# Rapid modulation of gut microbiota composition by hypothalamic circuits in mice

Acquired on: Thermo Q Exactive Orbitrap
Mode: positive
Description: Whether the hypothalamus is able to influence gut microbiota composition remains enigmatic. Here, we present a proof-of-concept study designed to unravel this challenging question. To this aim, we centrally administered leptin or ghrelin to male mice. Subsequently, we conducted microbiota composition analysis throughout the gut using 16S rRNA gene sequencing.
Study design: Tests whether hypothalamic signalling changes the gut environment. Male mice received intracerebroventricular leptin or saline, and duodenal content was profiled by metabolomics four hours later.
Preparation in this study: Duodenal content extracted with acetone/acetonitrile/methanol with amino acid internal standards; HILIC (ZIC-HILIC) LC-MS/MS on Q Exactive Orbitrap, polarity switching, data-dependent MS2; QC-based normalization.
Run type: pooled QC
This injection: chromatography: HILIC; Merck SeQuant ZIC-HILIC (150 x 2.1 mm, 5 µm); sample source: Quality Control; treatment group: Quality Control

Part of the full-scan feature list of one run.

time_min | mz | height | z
19.21 | 141.9833 | 3.4e4 | -
19.26 | 83.0632 | 3.3e5 | -
19.26 | 81.0470 | 7.9e4 | -
19.26 | 164.1070 | 3.1e4 | -
19.31 | 92.0368 | 3.0e4 | -
19.37 | 82.9449 | 4.3e4 | -
19.42 | 143.1543 | 4.1e4 | -
19.42 | 117.1386 | 3.8e4 | -
19.42 | 267.9624 | 3.1e4 | -
19.42 | 241.1544 | 2.4e4 | -
19.48 | 144.9821 | 1.3e6 | -
19.48 | 141.1134 | 5.0e5 | -
19.48 | 277.9216 | 6.2e4 | -
19.48 | 126.1277 | 2.7e4 | -
19.48 | 331.2832 | 2.4e4 | -
19.48 | 208.1331 | 2.4e4 | -
19.53 | 161.1648 | 6.3e4 | -
19.53 | 373.3137 | 3.6e4 | -
19.53 | 295.2264 | 3.5e4 | -
19.53 | 167.9224 | 3.3e4 | -
19.53 | 222.1341 | 3.1e4 | -
19.53 | 152.1182 | 2.9e4 | -
19.53 | 137.0513 | 2.7e4 | -
19.53 | 195.0054 | 2.7e4 | -
19.53 | 115.0726 | 2.6e4 | -
19.58 | 104.0706 | 1.3e6 | -
19.58 | 122.0844 | 6.8e5 | -
19.58 | 61.0287 | 2.9e5 | -
19.58 | 189.1233 | 1.3e5 | -
19.58 | 77.0427 | 3.6e4 | -
19.58 | 184.1080 | 3.0e4 | -
19.58 | 174.1124 | 2.7e4 | -
19.58 | 202.1801 | 2.7e4 | -
19.58 | 224.1279 | 2.7e4 | -
19.58 | 243.0020 | 2.4e4 | -
19.58 | 191.9280 | 2.3e4 | -
19.58 | 392.3152 | 2.3e4 | -
19.64 | 211.1076 | 3.4e4 | -
19.64 | 173.0433 | 2.7e4 | -
19.64 | 189.1021 | 2.4e4 | -
19.64 | 183.9745 | 2.3e4 | -
19.69 | 215.9797 | 2.5e4 | -
19.75 | 123.9408 | 2.4e5 | -
19.75 | 195.9934 | 2.8e4 | -
19.75 | 204.1229 | 2.7e4 | -
19.75 | 393.2965 | 2.3e4 | -
19.75 | 169.1334 | 2.3e4 | -
19.80 | 131.1291 | 5.2e5 | -
19.80 | 192.9444 | 2.2e5 | -
19.96 | 293.8954 | 3.4e4 | -
20.01 | 113.0840 | 6.2e4 | -
20.01 | 136.0869 | 5.8e4 | -
20.01 | 134.0697 | 4.2e4 | -
20.07 | 188.1756 | 4.2e5 | 1
20.07 | 208.9182 | 8.0e4 | -
20.07 | 250.9027 | 4.1e4 | -
20.07 | 114.0346 | 4.1e4 | -
20.07 | 658.5391 | 2.6e4 | -
20.07 | 267.9623 | 2.6e4 | -
20.12 | 114.0621 | 1.7e5 | -
20.12 | 103.1230 | 9.3e4 | -
20.12 | 114.0991 | 6.0e4 | -
20.12 | 396.3105 | 5.0e4 | -
20.12 | 230.9148 | 3.4e4 | -
20.12 | 235.1188 | 2.8e4 | -
20.12 | 198.1237 | 2.3e4 | -
20.17 | 144.9821 | 1.2e6 | -
20.17 | 83.0580 | 3.0e5 | -
20.17 | 228.0074 | 3.0e4 | -
20.17 | 115.1229 | 2.8e4 | -
20.17 | 240.9436 | 2.7e4 | -
20.23 | 83.0807 | 1.4e5 | -
20.23 | 155.9738 | 3.3e4 | -
20.23 | 369.2631 | 2.3e4 | -
20.33 | 181.9882 | 1.3e5 | -
20.33 | 85.0760 | 4.6e4 | -
20.33 | 196.0039 | 3.4e4 | -
20.39 | 159.1492 | 9.3e4 | -
20.39 | 168.0655 | 2.6e4 | -
20.39 | 339.9031 | 2.5e4 | -
20.44 | 227.0337 | 1.4e5 | -
20.44 | 210.9637 | 8.2e4 | -
20.44 | 207.9893 | 7.1e4 | -
20.44 | 139.0179 | 7.0e4 | -
20.44 | 213.0182 | 6.7e4 | -
20.44 | 140.0015 | 6.3e4 | -
20.44 | 142.0975 | 5.6e4 | -
20.44 | 200.0230 | 4.5e4 | -
20.44 | 105.9535 | 2.7e4 | -
20.50 | 181.0284 | 7.1e5 | 1
20.50 | 208.0393 | 6.3e5 | -
20.50 | 225.0294 | 3.8e5 | 1
20.50 | 184.0029 | 3.1e5 | -
20.50 | 125.9859 | 2.6e5 | -
20.50 | 193.9737 | 2.6e5 | -
20.50 | 102.0339 | 2.1e5 | -
20.50 | 83.0399 | 1.5e5 | -
20.50 | 122.5471 | 1.3e5 | -
20.50 | 186.0186 | 1.1e5 | -
20.50 | 186.0073 | 8.2e4 | -
